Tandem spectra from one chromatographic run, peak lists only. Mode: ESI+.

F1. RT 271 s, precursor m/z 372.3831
    59.0625|3
    88.0746|1
    113.0597|3
    116.1069|2
    116.9668|5
    184.8565|1
    195.0369|4
    196.0385|5
    273.0207|2
    312.0435|2
    312.3235|28
    313.3344|3
    329.0092|1
    354.3729|17
    355.1102|15
    355.2169|2
    355.3230|5
    372.3831|100

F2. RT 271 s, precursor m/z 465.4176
    59.0624|18
    195.0364|26
    257.0364|8
    282.3201|11
    296.3323|9
    338.3429|5
    338.3542|10
    348.3114|9
    348.3286|43
    366.3362|100
    383.2893|21
    404.9776|14
    405.0867|17
    407.3627|11
    407.3784|5
    412.2526|5
    447.3121|5
    448.4111|12

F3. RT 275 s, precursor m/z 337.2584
    59.0614|18
    59.0745|4
    116.9645|5
    126.0927|11
    143.1192|9
    174.9189|3
    195.0356|10
    201.0470|21
    256.9675|16
    277.0360|6
    279.0934|100
    295.0321|21
    321.3159|9
    337.2569|18

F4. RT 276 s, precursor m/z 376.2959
    97.1032|2
    139.1107|2
    214.9540|1
    256.9645|11
    267.2660|3
    274.9730|3
    315.9844|7
    341.3052|7
    359.3108|9
    374.2823|4
    376.2963|100

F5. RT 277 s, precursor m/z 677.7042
    135.1170|1
    254.2843|3
    298.3097|3
    303.3076|3
    304.3092|5
    305.3117|2
    321.3158|7
    322.3188|11
    323.3223|5
    338.3427|51
    339.3460|100
    340.3488|71

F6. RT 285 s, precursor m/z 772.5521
    184.0729|15
    313.2722|1
    435.3444|4
    589.4998|1
    613.4871|1
    631.5167|1
    754.5336|12
    770.0535|1
    772.5466|100

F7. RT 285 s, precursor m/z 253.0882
    59.0628|39
    88.9359|2
    114.9524|2
    116.9684|71
    134.9792|7
    152.9881|3
    195.0368|100
    253.0909|9

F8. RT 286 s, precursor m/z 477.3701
    59.0626|52
    59.0863|1
    195.0326|7
    241.0910|2
    335.0054|3
    356.9970|3
    378.3716|3
    460.2554|5
    460.2896|9
    477.3701|100

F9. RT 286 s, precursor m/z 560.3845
    70.0727|1
    88.0768|10
    100.1151|1
    116.9699|1
    195.0358|3
    287.1886|3
    305.1308|4
    313.2784|2
    361.1927|19
    367.3347|1
    417.2545|20
    464.9923|1
    473.3212|40
    473.3747|1
    525.3964|1
    525.4265|2
    543.3252|1
    560.3839|100

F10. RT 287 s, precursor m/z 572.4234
    83.0880|1
    100.1122|13
    270.2460|1
    285.2453|1
    305.1317|3
    313.2817|1
    361.1914|9
    417.2560|9
    439.3443|1
    473.3164|18
    512.3385|1
    519.4355|1
    519.4522|1
    537.4418|1
    572.4222|100

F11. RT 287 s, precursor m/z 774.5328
    184.0735|77
    615.4988|7
    633.4927|4
    739.4910|2
    756.5502|100
    772.0758|4

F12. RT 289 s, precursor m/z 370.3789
    59.0626|100
    87.0460|4
    88.0758|2
    100.1106|2
    135.1171|2
    195.0365|2
    282.3150|21
    296.3360|6
    300.2903|1
    312.3273|23
    335.2930|8
    352.3883|18
    353.3340|5
    353.3539|3
    370.3817|92

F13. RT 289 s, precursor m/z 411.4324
    59.0641|3
    83.0843|2
    83.0914|2
    100.1123|28
    145.1056|3
    149.0215|6
    150.0275|9
    195.0374|7
    217.0178|100
    232.9826|6
    293.0036|5
    312.3253|5
    338.3429|2
    351.1831|2
    366.3366|3
    393.3619|8
    393.4403|4
    394.2463|3

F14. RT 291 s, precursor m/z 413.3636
    100.1114|9
    146.8806|6
    148.8863|7
    195.0357|4
    232.9822|100
    250.9958|22
    292.0727|11
    293.0056|84
    301.1412|14
    311.0083|15
    321.3233|3
    329.0148|4
    353.0287|8
    353.0455|7
    353.0648|11
    395.2950|3
    395.3581|6
    413.3597|13

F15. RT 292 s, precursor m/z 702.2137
    184.0725|3
    207.0329|4
    223.0641|15
    267.0005|12
    281.0507|16
    284.3306|14
    285.0154|3
    297.0816|11
    315.0905|4
    341.0168|27
    355.0693|75
    371.1017|62
    429.0894|44
    445.1203|44
    519.1422|4
    667.1703|12
    685.1902|4
    702.2144|100

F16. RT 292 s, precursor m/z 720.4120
    83.0884|1
    100.1128|8
    124.9992|2
    184.0732|28
    185.0688|1
    185.0795|2
    284.3292|3
    468.3124|3
    509.1806|2
    535.4773|1
    621.3122|11
    621.3513|1
    676.3047|1
    678.4664|1
    702.5477|4
    702.5919|1
    720.4170|100

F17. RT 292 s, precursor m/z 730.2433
    184.0714|14
    184.0829|4
    284.3362|7
    589.4874|10
    730.2417|100

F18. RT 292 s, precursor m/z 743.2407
    59.0627|12
    340.2919|1
    433.2303|2
    571.4793|1
    584.4774|6
    602.4748|6
    684.4903|5
    725.4891|9
    725.5271|3
    743.2394|100

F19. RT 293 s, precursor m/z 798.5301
    124.9989|2
    184.0724|50
    284.3243|2
    339.2896|11
    437.3251|5
    463.3528|2
    477.3531|3
    544.3322|4
    578.3380|3
    604.3626|3
    615.4728|2
    615.5010|9
    615.5342|2
    621.4884|2
    639.4977|20
    657.5166|10
    739.4886|9
    780.5450|100

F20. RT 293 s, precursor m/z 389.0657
    116.9682|34
    134.9785|5
    152.9889|2
    195.0364|100
    329.0074|1
    371.0565|17
    389.0660|6

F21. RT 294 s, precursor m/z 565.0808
    116.9686|3
    159.0131|1
    184.8606|2
    195.0361|34
    252.9559|1
    268.9482|3
    294.9955|1
    310.9961|6
    329.0071|11
    353.0429|2
    353.0550|2
    371.0533|100
    565.0856|10

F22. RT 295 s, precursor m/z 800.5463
    184.0728|63
    311.2597|6
    341.3075|6
    375.2882|4
    559.4373|6
    617.5052|3
    623.5049|3
    641.5137|19
    659.5198|8
    682.4460|9
    741.4937|2
    764.5076|3
    782.5596|100
    783.5124|3
    798.0019|2

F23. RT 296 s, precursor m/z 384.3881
    59.0623|15
    88.0785|2
    103.0758|2
    281.9682|2
    282.3098|12
    288.9312|11
    296.3305|5
    298.3093|5
    326.3332|2
    328.3734|2
    336.3615|16
    342.3332|12
    348.3593|11
    348.3819|3
    349.3534|2
    366.3278|8
    366.3712|100
    384.3824|71

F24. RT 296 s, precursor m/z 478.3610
    116.9678|14
    134.9786|2
    152.9906|2
    195.0360|100
    284.3308|38
    478.3618|21

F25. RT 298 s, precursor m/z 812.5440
    145.1025|1
    184.0723|12
    257.2490|1
    311.2557|6
    313.2741|76
    337.2712|4
    361.2782|2
    385.2754|52
    387.2906|7
    623.5015|7
    627.5406|8
    629.4885|1
    759.4913|4
    777.4985|9
    777.5271|3
    794.5662|33
    795.5135|31
    812.5538|100

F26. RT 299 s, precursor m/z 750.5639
    184.0733|17
    185.0794|2
    195.0395|1
    284.3303|2
    325.2846|1
    495.3921|1
    496.3412|1
    498.3524|1
    561.4521|1
    561.4869|14
    575.5052|1
    621.4706|1
    621.4908|3
    621.5505|1
    732.5366|5
    732.5931|1
    733.4969|3
    750.5601|100

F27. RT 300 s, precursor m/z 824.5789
    184.0728|12
    641.5054|4
    665.5163|1
    765.5024|4
    806.5673|30
    824.5739|100

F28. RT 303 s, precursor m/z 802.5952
    184.0730|18
    643.5290|2
    784.5826|36
    800.0160|1
    802.5938|100

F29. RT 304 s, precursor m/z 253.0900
    59.0630|46
    88.9369|3
    114.9525|2
    116.9679|74
    134.9784|6
    152.9889|2
    195.0356|100
    253.0894|11

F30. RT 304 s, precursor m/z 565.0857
    116.9696|3
    159.0139|1
    195.0365|33
    268.9496|4
    294.9976|2
    310.9922|2
    311.0064|3
    329.0065|16
    353.0437|3
    371.0535|100
    565.0798|9

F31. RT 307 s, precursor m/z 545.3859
    59.0621|14
    195.0342|4
    227.0059|2
    309.1359|1
    311.2612|1
    339.2903|5
    340.2954|10
    371.3304|2
    397.0178|2
    397.0628|1
    427.0142|3
    485.0866|1
    500.3381|1
    510.3335|2
    510.4084|2
    528.3264|1
    528.4167|2
    545.3877|100

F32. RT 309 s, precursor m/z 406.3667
    59.0616|2
    82.0265|3
    125.0610|6
    195.0369|10
    196.0370|5
    207.0258|4
    207.0376|4
    223.0580|4
    281.0490|7
    282.3138|94
    285.3434|2
    285.9505|3
    298.3102|3
    361.3011|6
    371.2997|9
    389.1063|3
    389.3026|2
    406.3662|100

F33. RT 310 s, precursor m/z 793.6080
    184.0738|16
    194.9998|1
    337.2781|1
    338.2819|2
    339.2860|1
    469.3799|1
    583.4012|1
    599.4014|2
    610.4576|2
    652.5076|1
    716.4873|1
    716.5181|2
    716.5551|1
    733.4294|1
    734.4614|1
    775.5471|2
    775.6051|5
    793.6077|100

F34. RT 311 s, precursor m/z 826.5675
    184.0720|28
    325.2784|4
    327.2896|9
    337.2741|5
    339.2937|3
    373.2688|2
    375.2894|5
    385.2782|7
    387.2898|4
    549.4897|19
    641.5128|3
    667.5231|2
    741.4638|2
    767.5072|2
    768.5312|2
    808.5864|100
    809.5107|3
    809.5410|7

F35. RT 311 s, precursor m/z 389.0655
    116.9682|30
    134.9786|4
    152.9894|2
    195.0363|100
    329.0068|1
    371.0544|17
    389.0653|6

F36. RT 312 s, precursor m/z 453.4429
    197.2010|8
    198.1865|27
    215.2117|10
    217.0229|3
    226.2187|3
    254.2372|3
    254.2890|3
    259.0675|17
    281.2856|6
    282.2821|34
    291.1830|3
    299.3111|8
    354.3349|4
    354.3729|100
    366.3739|2
    435.4195|2
    436.3639|7
    453.4396|76

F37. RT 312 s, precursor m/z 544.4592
    121.1197|6
    195.0334|10
    237.0460|7
    311.2606|15
    313.2813|11
    339.2782|7
    350.1986|9
    350.3769|7
    370.3348|12
    445.0196|3
    509.3567|3
    509.4140|3
    509.4841|8
    527.4306|11
    544.4557|100

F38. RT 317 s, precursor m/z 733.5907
    125.0006|1
    184.0733|51
    185.0788|2
    574.4990|2
    592.5065|2
    657.5298|1
    673.3712|1
    675.5461|100

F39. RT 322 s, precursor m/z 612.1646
    207.0324|17
    223.0632|32
    225.0420|5
    265.0165|4
    266.9984|6
    280.1638|2
    281.0513|100
    297.0821|54
    299.0601|17
    337.2754|3
    355.0703|91
    371.0970|4
    373.0837|13
    428.9817|3
    487.0613|8
    577.4619|3
    595.1345|24
    612.1618|64

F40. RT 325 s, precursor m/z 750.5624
    146.9812|9
    184.0730|100
    185.0810|5
    411.0464|5
    478.3367|6
    496.3435|21
    540.4755|6
    545.4600|25
    567.4384|91
    664.4675|6
    691.4330|95

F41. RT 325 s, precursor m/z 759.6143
    184.0733|33
    600.5060|1
    618.5096|1
    701.5607|100
    741.5245|1

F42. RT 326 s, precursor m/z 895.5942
    184.0728|19
    700.4955|1
    701.5590|100
    723.5464|1
    895.5885|23

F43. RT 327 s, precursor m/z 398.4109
    59.0623|100
    100.1123|2
    149.0219|2
    184.0758|2
    219.8758|1
    282.3121|2
    319.1752|1
    338.3708|2
    338.9695|3
    340.3565|16
    340.3792|2
    356.3572|2
    363.3510|2
    380.3924|4
    381.2176|3
    381.3568|4
    398.4052|28

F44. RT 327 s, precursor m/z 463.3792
    59.0612|3
    109.1020|6
    135.1144|2
    137.0580|8
    177.0909|6
    179.0936|5
    195.0293|15
    315.0259|9
    342.0261|10
    403.3622|29
    417.3905|33
    427.3537|7
    430.0845|4
    445.3599|68
    445.3885|11
    463.3749|100

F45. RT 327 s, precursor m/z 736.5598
    184.0732|12
    237.2212|1
    311.2590|8
    328.2651|1
    551.4821|1
    595.4714|100
    678.5065|41

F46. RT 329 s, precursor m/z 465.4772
    83.0876|4
    100.1127|51
    116.9696|2
    150.0268|2
    165.0903|8
    166.0931|4
    167.0683|3
    191.1078|2
    195.0335|6
    248.1708|2
    270.3138|16
    271.3190|44
    402.3419|3
    405.3057|7
    430.3745|100
    448.3498|15
    448.3976|5
    465.4783|22

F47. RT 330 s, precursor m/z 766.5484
    184.0729|13
    311.2560|1
    313.2732|24
    339.2894|29
    341.3047|4
    575.5107|1
    576.5045|1
    577.5120|14
    623.4994|2
    623.5219|1
    625.5178|15
    707.4067|2
    708.5452|1
    723.5283|1
    726.5098|1
    731.5276|3
    749.5308|14
    766.5372|100

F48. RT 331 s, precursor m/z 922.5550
    184.0729|10
    645.5361|2
    727.5154|2
    728.5209|100
    922.5540|24

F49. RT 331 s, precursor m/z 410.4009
    57.0731|8
    59.0620|7
    121.0278|6
    149.0245|95
    150.0324|9
    167.0316|11
    168.0384|4
    184.0789|6
    239.1541|7
    261.1540|15
    279.1629|9
    375.3613|4
    392.4308|29
    393.2263|16
    393.2439|7
    393.2963|11
    393.3423|14
    410.4051|100

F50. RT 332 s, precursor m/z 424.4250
    59.0624|91
    149.0225|11
    162.9479|5
    177.1138|7
    195.0316|6
    230.2472|6
    239.1465|21
    322.3107|100
    355.2568|13
    364.2099|5
    364.2577|13
    364.7538|9
    382.3668|8
    389.3784|5
    407.3347|11
    407.3968|19
    418.2109|6
    424.4204|28

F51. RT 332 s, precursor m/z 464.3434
    71.0861|1
    149.0233|2
    163.1134|3
    165.0912|14
    175.1113|1
    177.0908|2
    191.1072|2
    195.0374|2
    205.1232|3
    219.1362|1
    236.2369|3
    270.3156|26
    303.2311|1
    401.3464|2
    411.3630|1
    429.3737|100
    447.3474|10
    464.3458|3

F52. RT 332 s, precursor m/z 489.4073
    59.0628|20
    60.0653|1
    116.9696|1
    151.0805|1
    167.0756|2
    195.0381|11
    237.0824|15
    248.1419|1
    294.9897|1
    295.1242|1
    429.0054|1
    431.3531|3
    449.2842|1
    489.4019|100

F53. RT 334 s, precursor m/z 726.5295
    146.9815|16
    184.0732|6
    521.4550|28
    543.4380|73
    667.4304|100
    724.1825|4

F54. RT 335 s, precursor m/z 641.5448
    59.0632|20
    116.9700|10
    195.0359|100
    285.2578|1
    329.0145|2
    340.3033|2
    371.0439|4
    430.4012|2
    447.4659|3
    536.5117|3
    565.0644|4
    606.4833|3
    606.5166|2
    606.5461|3
    641.5458|100

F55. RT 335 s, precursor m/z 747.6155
    184.0735|30
    575.4888|1
    588.5063|2
    671.5573|2
    689.5602|100

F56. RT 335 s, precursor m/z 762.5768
    184.0733|20
    704.5223|100
    762.5741|20

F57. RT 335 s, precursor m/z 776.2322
    184.0728|10
    223.0647|7
    266.9997|6
    281.0511|18
    297.0839|7
    299.0641|3
    341.0190|17
    355.0696|47
    371.1016|45
    415.0388|3
    429.0881|23
    445.1185|25
    503.1062|18
    519.1434|6
    593.4521|7
    717.4446|6
    741.1943|16
    776.2303|100

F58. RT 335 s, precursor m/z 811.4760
    184.0709|7
    339.2885|9
    341.3033|4
    521.4501|3
    521.4772|4
    543.4229|5
    575.4766|3
    575.5025|23
    577.5041|6
    577.5201|4
    625.5190|30
    626.5238|100
    652.5556|6
    667.4266|19
    726.5038|53
    753.5234|5
    767.5273|5
    794.5253|5

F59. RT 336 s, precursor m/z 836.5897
    184.0737|13
    390.3363|1
    469.3633|1
    600.5067|2
    651.5356|8
    778.5411|100
    818.5726|2
    836.5909|27

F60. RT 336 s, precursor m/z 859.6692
    100.1120|1
    120.0208|1
    184.0739|12
    339.2899|3
    393.3086|1
    575.5159|1
    625.5193|54
    704.5440|1
    723.4858|1
    723.5080|1
    777.5150|1
    799.5053|1
    799.5504|1
    801.5792|3
    801.6191|1
    841.6506|1
    842.5123|9
    859.6636|100

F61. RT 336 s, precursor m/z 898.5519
    184.0733|13
    704.5230|100
    898.5522|25

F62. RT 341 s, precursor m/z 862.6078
    184.0729|12
    601.5204|1
    602.5227|8
    626.5225|6
    802.4889|4
    804.5530|100
    845.5112|1
    862.6061|21

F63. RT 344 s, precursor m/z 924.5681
    184.0738|11
    730.5380|100
    924.5680|21

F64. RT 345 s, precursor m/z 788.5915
    184.0738|18
    603.5256|1
    728.1899|1
    730.5376|100
    788.5935|18

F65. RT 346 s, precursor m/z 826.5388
    146.9827|1
    184.0736|9
    621.4914|1
    627.5294|1
    643.4692|14
    767.4608|12
    768.5390|1
    808.5833|18
    826.5458|100

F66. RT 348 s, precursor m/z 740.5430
    146.9823|3
    184.0735|40
    185.0762|6
    186.0803|3
    535.4743|4
    551.5027|100
    557.4579|13
    597.4877|3
    598.4956|3
    599.4988|33
    681.4481|20
    723.5223|8
    726.5102|4
    727.5142|2
    730.5396|41
    731.5402|85
    732.5451|78
    733.5466|23

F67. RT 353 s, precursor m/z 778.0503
    184.0728|100
    185.0797|12
    573.4728|5
    573.5012|5
    577.5200|48
    578.5325|7
    595.4720|35
    718.4426|5
    718.5281|5
    718.5466|6
    719.4653|36
    719.5408|93
    720.5432|17
    752.5259|11
    753.5247|5
    756.5515|40
    757.5602|55
    758.5593|27

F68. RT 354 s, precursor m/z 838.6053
    184.0732|14
    652.5361|1
    653.5392|8
    780.5527|100
    838.6013|22

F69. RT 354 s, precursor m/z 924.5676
    184.0732|11
    730.5378|100
    924.5660|21

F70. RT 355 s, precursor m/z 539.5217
    59.0626|20
    264.2544|4
    264.2712|8
    265.2675|7
    282.2778|6
    283.2827|1
    313.2939|3
    481.4619|10
    521.5147|22
    539.5248|100

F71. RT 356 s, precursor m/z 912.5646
    184.0726|12
    718.5362|100
    854.5709|3
    912.5621|26

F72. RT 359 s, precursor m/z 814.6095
    184.0733|15
    627.5337|2
    628.5352|5
    629.5398|17
    756.5508|100

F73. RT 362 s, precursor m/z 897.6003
    184.0729|20
    685.5615|1
    703.5739|100
    897.6020|22

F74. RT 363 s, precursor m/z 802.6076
    184.0734|18
    603.5346|1
    617.5413|1
    619.4680|11
    743.4608|11
    744.5520|100

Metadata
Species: Homo sapiens
Run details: method: positive mode QTOF; strain: Huh-7; material: cultured liver cells
Data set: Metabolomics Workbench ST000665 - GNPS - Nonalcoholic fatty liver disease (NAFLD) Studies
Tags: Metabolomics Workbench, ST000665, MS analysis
